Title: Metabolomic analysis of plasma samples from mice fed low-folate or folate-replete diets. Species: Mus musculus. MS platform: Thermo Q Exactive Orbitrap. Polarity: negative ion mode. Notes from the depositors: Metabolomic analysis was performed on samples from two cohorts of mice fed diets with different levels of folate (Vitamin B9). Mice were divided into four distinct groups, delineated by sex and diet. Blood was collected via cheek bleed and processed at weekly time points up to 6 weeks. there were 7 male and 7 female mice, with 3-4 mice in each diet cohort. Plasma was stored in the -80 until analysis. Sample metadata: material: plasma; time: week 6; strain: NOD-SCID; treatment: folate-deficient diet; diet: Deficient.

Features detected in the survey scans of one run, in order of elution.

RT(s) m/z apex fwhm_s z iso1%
661 476.821 7.2e4 19 - -
661 428.017 5.6e4 28 - -
661 252.974 4.8e4 9 - -
661 340.877 4.2e4 24 - -
661 318.877 3.4e4 25 - -
661 315.958 2.8e4 8 - -
662 392.944 2.3e5 14 1 18
662 276.896 1.7e5 32 - -
662 200.944 9.2e4 35 - -
662 294.906 7.6e4 32 - -
662 238.911 7.2e4 34 - -
662 380.870 6.0e4 33 - -
662 401.070 5.1e4 6 - -
662 470.921 5.1e4 12 - -
662 337.892 4.6e4 26 - -
662 339.888 4.3e4 21 - -
662 436.866 3.7e4 13 - -
662 418.855 3.5e4 17 - -
662 496.796 3.2e4 11 - -
662 189.005 2.7e4 6 - -
662 418.837 2.6e4 34 - -
662 239.093 2.5e4 80 - -
663 118.952 1.4e5 46 - -
663 260.911 1.1e5 44 - -
663 133.009 1.1e5 9 - -
663 133.010 1.0e5 9 - -
663 232.903 6.0e4 26 - -
663 391.947 5.8e4 13 - -
663 133.021 5.7e4 6 - -
663 278.921 4.7e4 45 - -
663 458.847 4.2e4 30 - -
663 216.917 4.1e4 20 - -
663 316.888 4.0e4 45 - -
663 259.914 3.7e4 44 - -
663 238.985 3.3e4 14 - -
663 376.855 3.1e4 50 - -
663 199.947 2.5e4 34 - -
663 184.962 2.4e4 32 - -
664 235.992 1.9e5 16 - -
664 358.870 3.2e4 25 - -
664 478.829 2.7e4 25 - -
665 196.867 1.4e5 201 - -
665 152.928 6.5e4 49 - -
665 176.944 4.9e4 8 - -
665 314.113 2.6e4 9 - -
667 356.899 8.3e4 38 - -
667 260.893 8.0e4 44 - -
667 308.099 4.5e4 11 - -
667 289.034 3.3e4 13 - -
667 174.918 2.8e4 26 - -
667 241.145 2.5e4 9 - -
668 424.050 9.1e4 24 - -
668 254.876 3.7e4 38 - -
668 338.871 3.7e4 39 - -
668 353.073 2.9e4 12 - -
668 354.873 2.8e4 34 - -
668 114.902 2.7e4 33 - -
669 888.571 2.7e4 88 - -
670 196.929 1.5e5 68 - -
670 335.158 7.6e4 13 - -
670 258.992 6.2e4 11 - -
670 176.944 6.1e4 24 - -
670 373.858 4.4e4 25 - -
670 218.911 4.0e4 57 - -
670 460.836 3.4e4 20 - -
670 243.088 3.0e4 51 - -
670 409.879 2.9e4 19 - -
670 93.001 2.7e4 131 - -
670 861.555 2.7e4 61 - -
670 189.077 2.6e4 70 - -
671 296.878 3.3e4 41 - -
671 159.030 2.9e4 42 - -
671 203.068 2.5e4 9 - -
671 120.997 2.4e4 80 - -
672 165.093 8.2e4 525 - -
672 504.868 3.2e4 20 - -
672 184.062 2.6e4 84 - -
674 307.152 1.9e5 11 1 13
674 421.067 7.9e4 15 - -
674 187.109 6.7e4 12 - -
674 887.568 6.7e4 82 - -
674 360.870 5.7e4 56 - -
674 293.136 5.5e4 13 - -
674 405.129 3.5e4 11 - -
674 178.919 2.7e4 46 - -
674 191.057 2.7e4 57 - -
675 439.098 6.3e4 11 - -
675 214.940 5.9e4 72 - -
675 332.899 4.4e4 24 - -
675 274.907 4.2e4 68 - -
675 392.868 3.0e4 14 - -
676 261.008 8.3e4 14 - -
676 480.829 4.1e4 26 - -
676 217.036 3.5e4 9 - -
677 229.047 3.4e4 19 - -
677 309.081 2.6e4 51 - -
678 203.104 7.3e4 11 - -
678 252.147 3.5e4 23 - -
678 232.131 3.3e4 18 - -
678 240.890 2.7e4 63 - -
680 388.967 9.6e4 14 - -
680 286.014 7.0e4 72 - -
680 289.116 3.0e4 11 - -
680 387.970 2.8e4 7 - -
681 228.997 7.2e4 13 - -
681 239.004 5.5e4 12 - -
681 466.944 3.3e4 12 - -
681 300.904 2.9e4 14 - -
681 386.183 2.8e4 69 - -
681 444.083 2.5e4 8 - -
682 158.944 1.0e5 81 - -
682 310.989 8.2e4 12 - -
682 157.012 3.3e4 12 - -
683 152.987 8.8e4 11 - -
683 182.997 4.5e4 9 - -
683 438.848 4.3e4 56 - -
683 327.021 3.5e4 11 - -
683 200.901 2.8e4 59 - -
684 885.557 2.3e5 81 1 51
684 208.935 1.2e5 68 - -
684 189.052 9.0e4 12 - -
684 256.896 6.1e4 69 - -
684 238.128 5.6e4 79 - -
684 356.100 4.9e4 11 - -
684 192.920 4.4e4 84 - -
684 307.996 3.8e4 33 - -
684 411.091 3.6e4 64 - -
684 104.035 3.2e4 11 - -
684 317.100 2.9e4 9 - -
684 404.998 2.7e4 8 - -
684 371.869 2.6e4 25 - -
684 145.062 2.6e4 29 - -
685 224.916 8.7e4 88 - -
685 176.021 3.9e4 11 - -
685 262.964 3.1e4 8 - -
685 277.145 3.0e4 87 - -
687 225.008 5.2e4 10 - -
687 310.130 3.1e4 74 - -
687 111.045 2.8e4 33 - -
687 288.910 2.6e4 63 - -
688 310.903 1.7e5 62 - -
688 329.125 3.1e4 36 - -
688 227.093 2.7e4 73 - -
689 201.136 4.3e4 18 - -
689 337.001 2.9e4 10 - -
691 432.093 7.4e4 12 - -
691 132.031 6.0e4 13 - -
691 396.866 5.6e4 62 1 39
691 545.041 3.6e4 13 - -
691 264.909 3.1e4 71 - -
691 280.237 3.0e4 38 - -
693 447.064 1.9e5 11 1 17
693 370.870 8.0e4 62 - -
693 450.067 4.3e4 12 - -
693 175.036 4.1e4 8 - -
693 523.058 3.6e4 10 - -
693 414.877 3.4e4 49 - -
693 304.062 2.8e4 11 - -
693 589.005 2.5e4 8 - -
694 469.046 8.5e4 12 - -
694 474.844 4.3e4 41 - -
694 311.902 3.8e4 51 - -
694 215.093 2.5e4 71 - -
695 303.084 1.1e5 11 1 17
695 210.932 5.8e4 67 - -
695 293.892 5.7e4 61 - -
695 203.057 4.9e4 18 - -
695 226.942 2.9e4 12 - -
695 554.139 2.5e4 12 - -
695 312.900 2.5e4 54 - -
696 285.074 5.1e4 10 - -
697 184.986 1.7e5 23 - -
697 275.089 1.0e5 11 - -
697 342.136 2.6e4 87 - -
699 213.986 6.8e4 12 - -
700 302.148 1.3e5 11 1 15
700 90.019 5.0e4 25 - -
700 296.123 4.7e4 12 - -
700 390.042 3.0e4 10 - -
705 351.058 1.0e5 12 1 14
706 209.031 1.9e5 17 1 7
706 236.922 5.1e4 67 - -
706 289.068 3.1e4 11 - -
707 252.984 9.5e4 8 - -
707 330.961 3.5e4 11 - -
707 251.987 2.7e4 11 - -
708 298.914 9.2e4 60 - -
708 260.125 6.3e4 11 - -
708 118.999 4.3e4 14 - -
709 328.157 2.7e4 44 - -
709 156.952 2.5e4 47 - -
709 269.104 2.4e4 16 - -
711 146.046 5.3e4 11 - -
712 134.973 7.5e4 60 - -
713 235.122 3.1e4 83 - -
714 79.957 4.0e4 5 - -
714 134.961 3.8e4 53 - -
714 380.863 3.2e4 30 - -
714 199.955 2.5e4 64 - -
715 252.979 6.3e4 10 - -
715 140.966 3.9e4 38 - -
715 94.978 3.1e4 96 - -
717 275.936 2.8e4 62 - -
717 260.918 2.8e4 45 - -
717 261.944 2.7e4 13 - -
718 257.925 6.0e4 67 - -
718 112.937 4.2e4 13 - -
718 297.918 3.6e4 31 - -
718 338.897 3.1e4 56 - -
718 281.151 2.8e4 77 - -
718 334.874 2.7e4 53 - -
718 202.974 2.4e4 11 - -
719 221.952 9.4e4 13 - -
719 205.973 6.4e4 13 - -
719 154.960 2.8e4 31 - -
720 205.036 1.6e5 14 1 11
720 136.008 9.1e4 13 - -
720 220.937 6.3e4 49 - -
720 200.969 5.6e4 12 - -
720 168.982 3.5e4 12 - -
720 312.012 3.3e4 39 - -
720 187.025 2.6e4 13 - -
721 280.904 6.5e4 55 - -
721 166.976 6.1e4 10 - -
721 246.930 3.4e4 36 - -
721 236.024 3.2e4 13 - -
723 336.899 2.0e5 67 1 24
723 313.005 9.7e4 20 - -
723 639.138 7.1e4 11 - -
723 222.916 5.2e4 43 - -
723 250.948 3.7e4 24 - -
723 258.904 3.7e4 75 - -
723 661.119 3.4e4 12 - -
723 145.099 2.5e4 24 - -
724 308.073 9.5e4 11 - -
724 122.968 8.9e4 56 - -
724 305.070 8.5e4 13 - -
724 633.131 7.9e4 11 1 25
725 233.925 7.8e4 58 - -
725 614.152 5.1e4 11 - -
725 655.112 3.7e4 11 - -
725 244.906 3.5e4 41 - -
725 677.094 3.0e4 10 - -
725 235.954 2.8e4 22 - -
726 173.958 2.0e5 56 - -
726 194.940 9.6e4 53 - -
726 206.047 6.2e4 64 - -
726 206.950 3.9e4 58 - -
726 94.984 2.9e4 21 - -
727 328.926 5.3e4 31 - -
727 335.903 5.2e4 64 - -
727 156.955 5.1e4 31 - -
727 180.959 4.9e4 45 - -
727 234.933 3.0e4 35 - -
729 174.955 1.3e5 58 - -
729 155.947 1.0e5 57 - -
729 156.944 9.4e4 63 - -
729 276.932 9.2e4 60 - -
729 188.940 7.5e4 43 - -
729 358.881 6.3e4 37 - -
729 286.913 5.6e4 67 - -
729 140.979 5.6e4 47 - -
729 289.950 3.0e4 10 - -
730 162.961 1.3e5 50 - -
730 210.973 1.1e5 11 - -
730 228.932 8.1e4 41 - -
730 287.954 6.8e4 10 - -
730 204.914 6.5e4 53 - -
730 320.896 6.2e4 42 - -
730 270.940 4.7e4 11 - -
730 234.922 4.7e4 37 - -
730 262.954 4.5e4 10 - -
730 174.963 3.7e4 54 - -
730 554.125 2.8e4 8 - -
730 418.908 2.4e4 6 - -
731 288.950 2.4e5 11 - -
731 340.932 8.9e4 10 - -
731 348.917 3.0e4 6 - -
731 313.932 2.9e4 22 - -
731 209.977 2.6e4 11 - -
731 290.030 2.4e4 42 - -
731 398.874 2.4e4 36 - -
732 366.928 8.4e4 11 1 20
732 373.040 6.1e4 7 - -
732 467.142 3.0e4 18 - -
733 406.904 8.3e4 33 - -
733 258.894 3.8e4 6 - -
733 247.058 2.8e4 5 - -
734 236.912 6.6e4 7 - -
734 238.901 6.3e4 6 - -
734 224.907 5.8e4 6 - -
734 390.982 4.2e4 19 - -
734 274.897 3.8e4 6 - -
734 189.041 3.6e4 49 - -
734 334.864 3.2e4 5 - -
736 270.926 2.8e5 5 - -
736 330.893 2.5e5 8 1 18
736 158.935 1.7e5 7 - -
736 260.874 1.5e5 5 - -
736 216.919 9.8e4 6 - -
736 374.900 6.3e4 6 - -
736 221.801 5.9e4 61 - -
736 276.848 5.5e4 5 - -
736 336.869 5.5e4 6 - -
736 200.987 5.0e4 11 - -
736 192.911 4.2e4 6 - -
736 229.003 3.1e4 11 - -
736 223.135 2.5e4 79 - -
736 174.909 2.4e4 5 - -
737 218.945 2.3e5 7 - -
737 253.915 1.7e5 8 - -
737 254.912 1.6e5 12 - -
737 449.025 9.0e4 6 - -
737 356.889 8.0e4 6 - -
737 79.957 5.5e4 6 - -
737 217.949 5.4e4 7 - -
737 296.922 5.3e4 8 - -
737 96.934 4.5e4 12 - -
737 254.866 4.2e4 16 - -
737 120.938 3.9e4 18 - -
737 254.857 2.8e4 14 - -
737 78.967 2.5e4 48 - -
738 132.868 2.4e5 15 - -
738 176.934 1.5e5 12 - -
738 223.799 8.8e4 51 - -
738 427.998 8.0e4 15 - -
738 136.940 7.1e4 18 - -
738 185.893 4.8e4 7 - -
738 198.865 4.1e4 28 - -
738 234.880 3.6e4 8 - -
738 696.710 3.3e4 9 - -
738 578.756 3.2e4 9 - -
739 308.049 2.1e5 15 - -
739 175.937 1.2e5 12 - -
739 136.863 7.4e4 12 - -
739 194.999 5.6e4 8 - -
739 570.742 5.1e4 9 - -
739 352.824 3.9e4 11 - -
739 382.830 3.8e4 5 - -
739 259.840 3.3e4 8 - -
739 534.786 3.1e4 9 - -
739 153.092 3.0e4 55 - -
740 232.884 2.7e5 12 - -
740 330.843 2.6e5 9 - -
740 134.865 1.3e5 15 - -
740 107.934 1.2e5 218 - -
740 472.783 9.9e4 12 - -
740 276.877 9.7e4 9 - -
740 156.927 8.0e4 12 - -
740 292.896 8.0e4 7 - -
740 79.957 7.8e4 9 - -
740 396.826 7.4e4 8 - -
740 547.947 7.4e4 11 - -
740 434.827 7.4e4 11 - -
740 238.880 7.1e4 13 - -
740 278.912 7.0e4 15 - -
740 312.882 5.7e4 9 - -
740 374.855 3.9e4 11 - -
740 196.886 3.4e4 9 - -
740 435.815 3.4e4 9 - -
740 153.067 2.9e4 11 - -
740 474.779 2.9e4 9 - -
742 97.960 2.4e5 11 - -
742 254.895 2.3e5 9 - -
742 352.834 1.7e5 12 - -
742 314.878 1.6e5 9 - -
742 406.017 1.2e5 11 - -
742 218.914 8.3e4 11 - -
742 280.891 6.3e4 9 - -
742 198.920 6.1e4 8 - -
742 217.909 5.8e4 11 - -
742 414.836 5.1e4 13 - -
742 554.765 4.4e4 9 - -
742 436.811 4.3e4 11 - -
742 185.869 2.5e4 9 - -
743 85.030 2.5e5 5 - -
743 125.900 2.3e5 9 - -
743 338.855 1.3e5 12 - -
743 576.760 1.1e5 12 - -
743 450.790 1.1e5 9 - -
743 458.805 7.6e4 12 - -
743 358.869 5.4e4 11 - -
743 250.145 5.3e4 13 - -
743 256.891 3.4e4 7 - -
743 412.842 3.3e4 8 - -
743 330.852 3.2e4 12 - -
743 122.073 2.6e4 176 - -
744 138.971 1.9e5 9 - -
744 434.814 1.6e5 9 - -
744 294.887 1.1e5 12 - -
744 134.916 8.3e4 13 - -
744 216.898 7.1e4 14 - -
744 336.848 5.1e4 13 - -
744 225.796 4.9e4 49 - -
744 320.884 4.7e4 14 - -
744 525.965 4.5e4 8 - -
744 354.830 3.6e4 11 - -
744 690.693 3.4e4 8 - -
744 96.949 3.2e4 9 - -
744 178.913 3.2e4 6 - -
